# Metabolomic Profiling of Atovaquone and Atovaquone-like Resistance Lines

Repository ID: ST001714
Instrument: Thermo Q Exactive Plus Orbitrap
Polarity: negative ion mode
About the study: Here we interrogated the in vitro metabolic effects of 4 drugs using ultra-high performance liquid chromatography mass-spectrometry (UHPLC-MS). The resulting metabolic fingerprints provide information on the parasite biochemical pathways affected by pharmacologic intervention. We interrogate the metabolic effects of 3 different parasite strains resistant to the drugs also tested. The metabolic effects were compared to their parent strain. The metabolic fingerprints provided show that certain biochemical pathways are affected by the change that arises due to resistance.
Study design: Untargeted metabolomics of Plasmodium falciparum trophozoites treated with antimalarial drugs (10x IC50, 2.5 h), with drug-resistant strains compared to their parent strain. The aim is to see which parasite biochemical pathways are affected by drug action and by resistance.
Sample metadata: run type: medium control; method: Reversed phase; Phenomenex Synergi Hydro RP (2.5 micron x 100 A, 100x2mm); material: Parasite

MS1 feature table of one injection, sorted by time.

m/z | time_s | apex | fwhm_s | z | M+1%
283.179 | 516 | 1.2e5 | 6 | - | -
204.924 | 516 | 9.0e4 | 4 | - | -
129.976 | 516 | 1.1e5 | 6 | - | -
198.907 | 516 | 1.1e5 | 4 | - | -
195.933 | 516 | 1.1e5 | 4 | - | -
213.013 | 516 | 9.9e4 | 5 | - | -
225.994 | 517 | 1.5e5 | 4 | - | -
301.906 | 517 | 1.1e5 | 24 | - | -
266.925 | 517 | 2.9e5 | 21 | - | -
279.924 | 517 | 1.3e5 | 21 | - | -
386.884 | 517 | 8.3e4 | 19 | - | -
351.902 | 518 | 1.9e5 | 19 | - | -
345.885 | 518 | 1.1e5 | 19 | - | -
125.981 | 521 | 1.0e5 | 18 | - | -
147.963 | 521 | 9.8e4 | 19 | - | -
162.940 | 521 | 1.5e5 | 19 | - | -
209.949 | 524 | 2.2e5 | 13 | - | -
159.919 | 526 | 3.1e5 | 16 | - | -
247.892 | 527 | 1.8e5 | 13 | - | -
163.912 | 528 | 1.5e5 | 16 | - | -
240.925 | 530 | 9.0e4 | 18 | - | -
222.952 | 531 | 2.5e5 | 19 | - | -
316.921 | 531 | 1.5e5 | 17 | - | -
237.950 | 531 | 1.5e5 | 21 | - | -
260.908 | 532 | 1.2e5 | 21 | - | -
219.977 | 533 | 5.4e5 | 13 | - | -
326.193 | 534 | 1.2e5 | 23 | - | -
301.980 | 534 | 9.5e4 | 7 | - | -
198.907 | 534 | 9.0e4 | 6 | - | -
225.994 | 535 | 1.8e5 | 9 | - | -
129.976 | 535 | 1.3e5 | 9 | - | -
204.924 | 535 | 8.2e4 | 7 | - | -
227.117 | 536 | 2.9e5 | 9 | 1 | 8
195.933 | 536 | 1.2e5 | 9 | - | -
121.944 | 536 | 4.8e5 | 11 | - | -
99.962 | 536 | 3.1e5 | 11 | - | -
283.179 | 537 | 8.6e4 | 11 | - | -
188.017 | 538 | 3.0e5 | 12 | - | -
239.906 | 538 | 8.2e4 | 9 | - | -
119.035 | 540 | 2.0e5 | 4 | - | -
127.017 | 540 | 9.5e4 | 6 | - | -
132.946 | 542 | 3.9e5 | 36 | - | -
256.160 | 542 | 2.4e5 | 35 | 1 | 18
195.043 | 542 | 8.0e4 | 29 | - | -
200.098 | 543 | 5.9e5 | 35 | - | -
202.095 | 543 | 3.9e5 | 35 | 1 | 10
134.943 | 543 | 1.3e5 | 36 | - | -
96.922 | 543 | 8.8e4 | 34 | - | -
139.017 | 543 | 8.4e4 | 35 | - | -
135.895 | 544 | 3.8e5 | 39 | - | -
137.892 | 544 | 1.4e5 | 39 | - | -
185.994 | 544 | 1.1e5 | 35 | - | -
119.035 | 545 | 2.3e5 | 10 | - | -
148.061 | 545 | 1.8e5 | 94 | - | -
132.923 | 545 | 1.8e5 | 14 | - | -
181.017 | 545 | 1.0e5 | 10 | - | -
212.887 | 546 | 9.1e4 | 35 | - | -
127.017 | 547 | 1.3e5 | 9 | - | -
130.957 | 547 | 8.1e4 | 35 | - | -
118.969 | 547 | 5.6e5 | 36 | - | -
132.900 | 547 | 1.8e5 | 39 | - | -
286.152 | 547 | 9.4e4 | 34 | - | -
218.043 | 547 | 8.7e4 | 10 | - | -
136.040 | 548 | 5.7e5 | 10 | - | -
176.002 | 548 | 2.3e5 | 15 | - | -
88.048 | 548 | 1.7e5 | 101 | - | -
188.963 | 548 | 1.0e5 | 35 | - | -
87.009 | 549 | 4.9e5 | 16 | - | -
186.966 | 549 | 3.6e5 | 35 | - | -
156.925 | 549 | 2.7e5 | 36 | - | -
112.986 | 549 | 2.5e5 | 39 | - | -
171.027 | 549 | 2.2e5 | 35 | - | -
192.088 | 549 | 8.4e4 | 81 | - | -
159.894 | 549 | 8.0e4 | 90 | - | -
211.074 | 549 | 2.1e5 | 35 | - | -
162.996 | 549 | 1.7e5 | 35 | - | -
284.155 | 549 | 1.3e5 | 34 | - | -
146.983 | 549 | 8.0e4 | 35 | - | -
204.051 | 550 | 3.3e5 | 10 | 1 | 8
216.928 | 550 | 1.3e5 | 37 | - | -
144.967 | 550 | 1.2e5 | 13 | - | -
145.062 | 550 | 1.0e5 | 39 | - | -
280.979 | 550 | 8.3e4 | 90 | - | -
216.093 | 552 | 2.1e5 | 34 | - | -
399.948 | 552 | 1.5e5 | 48 | 1 | 26
169.012 | 552 | 1.3e5 | 15 | - | -
94.925 | 552 | 5.0e5 | 34 | - | -
115.040 | 552 | 2.0e5 | 41 | - | -
132.923 | 552 | 1.9e5 | 10 | - | -
210.038 | 552 | 1.4e5 | 37 | - | -
162.893 | 552 | 1.2e5 | 57 | - | -
160.998 | 554 | 5.4e5 | 36 | - | -
218.090 | 554 | 1.3e5 | 35 | - | -
152.064 | 555 | 8.2e4 | 87 | - | -
274.152 | 555 | 1.0e5 | 34 | - | -
267.046 | 556 | 9.8e4 | 46 | - | -
145.992 | 558 | 1.8e5 | 10 | - | -
119.035 | 558 | 2.2e5 | 6 | - | -
127.017 | 558 | 1.1e5 | 14 | - | -
248.142 | 558 | 8.1e4 | 34 | - | -
